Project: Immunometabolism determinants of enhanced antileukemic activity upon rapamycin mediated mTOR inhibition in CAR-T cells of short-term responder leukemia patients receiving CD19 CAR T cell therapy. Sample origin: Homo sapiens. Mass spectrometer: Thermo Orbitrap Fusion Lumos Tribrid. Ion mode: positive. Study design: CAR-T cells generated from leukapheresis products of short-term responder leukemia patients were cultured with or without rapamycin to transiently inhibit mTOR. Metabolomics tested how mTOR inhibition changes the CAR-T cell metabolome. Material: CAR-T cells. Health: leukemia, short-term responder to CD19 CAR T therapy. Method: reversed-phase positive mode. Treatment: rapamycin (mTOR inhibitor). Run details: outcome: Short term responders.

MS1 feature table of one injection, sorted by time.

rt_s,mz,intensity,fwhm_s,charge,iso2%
845,151.087,3.0e5,7,-,-
845,330.191,3.5e5,10,-,-
845,293.137,3.4e5,5,-,-
845,368.316,3.3e5,8,-,-
845,369.152,3.0e5,15,-,-
846,534.327,4.0e5,45,-,-
846,388.269,3.3e5,10,-,-
846,290.197,3.3e5,5,-,-
846,226.180,2.8e5,5,-,-
847,342.300,7.8e5,6,-,-
847,679.447,4.6e5,30,-,-
847,314.269,4.5e5,7,-,-
847,328.248,3.8e5,3,-,-
847,185.117,3.2e5,14,-,-
847,479.262,3.1e5,7,-,-
847,319.225,5.4e5,6,-,-
847,178.123,3.5e5,53,-,-
847,299.186,2.7e5,8,-,-
848,790.588,9.4e5,5,1,-
848,497.273,5.7e5,167,-,-
848,388.233,4.1e5,13,-,-
848,523.326,2.8e5,7,-,-
848,393.263,5.2e5,31,-,-
848,371.205,3.5e5,7,-,-
848,158.986,3.3e5,4,-,-
848,233.154,3.2e5,12,-,-
848,444.228,3.1e5,7,-,-
848,507.294,3.0e5,9,-,-
848,369.264,2.8e5,8,-,-
848,379.247,2.7e5,5,-,-
849,293.211,6.2e5,110,-,-
849,100.013,3.9e5,8,-,-
850,692.341,1.2e6,4,1,-
850,111.522,7.5e5,11,-,-
850,253.216,5.7e5,13,-,-
850,388.306,4.2e5,7,-,-
850,359.168,4.0e5,59,-,-
850,519.278,3.2e5,4,-,-
850,344.243,2.9e5,8,-,-
850,449.252,2.8e5,4,-,-
850,195.174,5.3e5,4,-,-
850,167.070,4.4e5,22,-,-
850,337.201,4.0e5,28,-,-
850,194.118,3.6e5,7,-,-
850,367.284,3.3e5,7,-,-
850,265.180,3.3e5,11,-,-
851,251.201,7.4e5,6,-,-
851,286.238,5.4e5,4,-,-
851,316.212,4.0e5,12,-,-
851,263.164,3.9e5,10,-,-
851,203.143,3.6e5,4,-,-
851,703.508,6.0e5,12,2,-
851,474.415,4.8e5,4,-,-
851,407.279,4.2e5,11,-,-
851,370.295,3.0e5,8,-,-
851,449.326,2.9e5,3,-,-
851,495.296,2.8e5,7,-,-
852,507.330,4.1e5,11,-,-
852,225.221,3.3e5,4,-,-
853,267.172,1.4e6,6,-,-
853,387.289,1.4e6,5,-,-
853,550.290,5.1e5,4,-,-
853,399.238,4.8e5,94,-,-
853,395.316,3.7e5,5,-,-
853,287.185,3.6e5,5,-,-
853,423.274,3.8e5,52,-,-
853,418.280,3.8e5,19,-,-
853,341.268,3.7e5,6,-,-
854,204.138,1.1e6,5,-,-
854,681.493,8.8e5,13,-,-
854,249.185,7.4e5,5,-,-
854,367.247,5.5e5,52,-,-
854,435.309,4.4e5,8,-,-
854,279.121,4.2e5,8,-,-
854,330.264,3.6e5,13,-,-
854,474.306,2.9e5,3,-,-
854,112.520,2.9e5,8,-,-
854,304.212,2.8e5,4,-,-
854,374.290,3.7e5,5,-,-
854,282.910,2.9e5,7,-,-
854,191.143,2.8e5,14,-,-
854,395.278,2.7e5,7,-,-
855,146.977,3.0e5,4,-,-
855,170.089,2.7e5,5,-,-
856,525.180,1.8e6,4,1,-
856,681.996,7.1e5,11,-,-
856,221.117,4.4e5,26,-,-
856,444.296,3.9e5,8,-,-
856,339.217,3.1e5,5,-,-
856,241.216,6.6e5,16,-,-
856,477.230,5.1e5,64,-,-
856,270.243,5.0e5,4,-,-
856,299.062,4.0e5,5,-,-
856,465.110,4.0e5,5,-,-
856,427.194,3.8e5,141,-,-
856,430.317,3.6e5,4,-,-
856,474.270,3.3e5,3,-,-
857,100.013,4.8e5,12,-,-
857,451.304,4.7e5,35,-,-
857,277.216,4.6e5,22,-,-
857,321.279,3.9e5,11,-,-
857,290.197,3.7e5,7,-,-
857,689.560,3.2e5,3,-,-
857,335.258,4.8e5,51,-,-
857,391.247,4.3e5,6,-,-
857,489.231,4.3e5,80,-,-
857,287.148,4.2e5,18,-,-
857,455.264,4.0e5,14,-,-
857,393.228,3.9e5,27,-,-
857,448.291,3.7e5,14,-,-
857,413.269,3.3e5,2,-,-
857,527.247,2.9e5,12,-,-
858,659.482,1.1e6,8,2,-
858,550.322,3.9e5,94,-,-
858,225.149,3.6e5,41,-,-
858,271.190,3.3e5,4,-,-
858,357.300,8.4e5,9,-,-
858,379.284,4.7e5,40,-,-
858,298.274,4.0e5,10,-,-
858,376.197,3.8e5,11,-,-
858,421.294,3.4e5,20,-,-
858,449.326,3.2e5,4,-,-
858,465.320,3.1e5,9,-,-
859,701.559,4.4e5,32,-,-
859,339.253,4.1e5,9,-,-
859,597.326,4.0e5,7,-,-
859,421.260,3.8e5,4,-,-
859,153.127,3.5e5,12,-,-
859,446.348,3.4e5,7,-,-
859,467.226,3.3e5,5,-,-
859,424.254,3.3e5,4,-,-
859,788.610,3.1e5,5,-,-
860,637.468,1.4e6,11,2,-
860,163.075,9.4e5,8,-,-
860,568.337,4.1e5,7,-,-
860,525.267,3.0e5,5,-,-
860,158.986,2.9e5,5,-,-
860,377.267,7.6e5,17,-,-
860,411.311,4.0e5,17,-,-
860,338.217,3.8e5,18,-,-
860,415.233,3.7e5,5,-,-
860,203.143,3.7e5,16,-,-
860,343.211,3.2e5,27,-,-
861,372.311,7.2e5,14,-,-
861,191.107,4.8e5,64,-,-
861,207.101,4.7e5,8,-,-
861,366.212,4.6e5,14,-,-
861,433.294,4.5e5,12,-,-
861,815.696,4.0e5,11,-,-
861,214.217,3.9e5,3,-,-
861,281.211,3.8e5,7,-,-
862,389.269,1.1e6,5,-,-
862,848.630,5.9e5,7,-,-
862,100.013,5.0e5,10,-,-
862,466.302,3.9e5,4,-,-
862,379.173,3.4e5,10,-,-
862,359.206,3.3e5,13,-,-
862,372.347,1.3e6,5,1,-
862,504.309,1.2e6,4,1,-
862,394.329,7.7e5,4,-,-
862,363.289,5.8e5,38,-,-
862,552.270,4.9e5,2,-,-
863,354.337,1.0e6,4,-,-
863,321.168,3.9e5,5,-,-
863,145.101,3.9e5,9,-,-
863,233.154,3.1e5,8,-,-
863,531.408,9.7e5,24,1,-
863,616.460,5.9e5,6,-,-
863,428.337,5.3e5,60,-,-
863,447.099,5.2e5,11,-,-
863,411.274,4.0e5,45,-,-
863,321.242,3.6e5,13,-,-
863,177.091,3.3e5,3,-,-
863,107.086,3.0e5,7,-,-
864,291.269,6.8e5,9,-,-
864,692.377,6.4e5,4,-,-
864,319.263,3.6e5,3,-,-
864,482.296,3.4e5,4,-,-
864,527.283,3.2e5,5,-,-
864,112.520,3.0e5,7,-,-
864,374.290,3.0e5,4,-,-
864,444.296,3.0e5,3,-,-
865,429.089,9.2e5,4,-,-
865,814.688,6.6e5,60,-,-
865,353.269,6.2e5,44,-,-
865,263.237,3.7e5,5,-,-
865,449.289,3.5e5,35,-,-
865,271.191,2.8e5,4,-,-
865,615.455,1.8e6,8,2,-
865,309.279,1.2e6,5,-,-
865,780.553,1.1e6,68,-,-
865,277.180,8.5e5,5,-,-
865,515.283,5.4e5,126,-,-
865,407.243,5.2e5,17,-,-
865,785.583,4.8e5,41,-,-
865,369.152,3.5e5,9,-,-
865,387.237,2.9e5,5,-,-
866,349.273,6.4e5,20,-,-
866,555.315,4.1e5,4,-,-
866,770.562,3.7e5,2,-,-
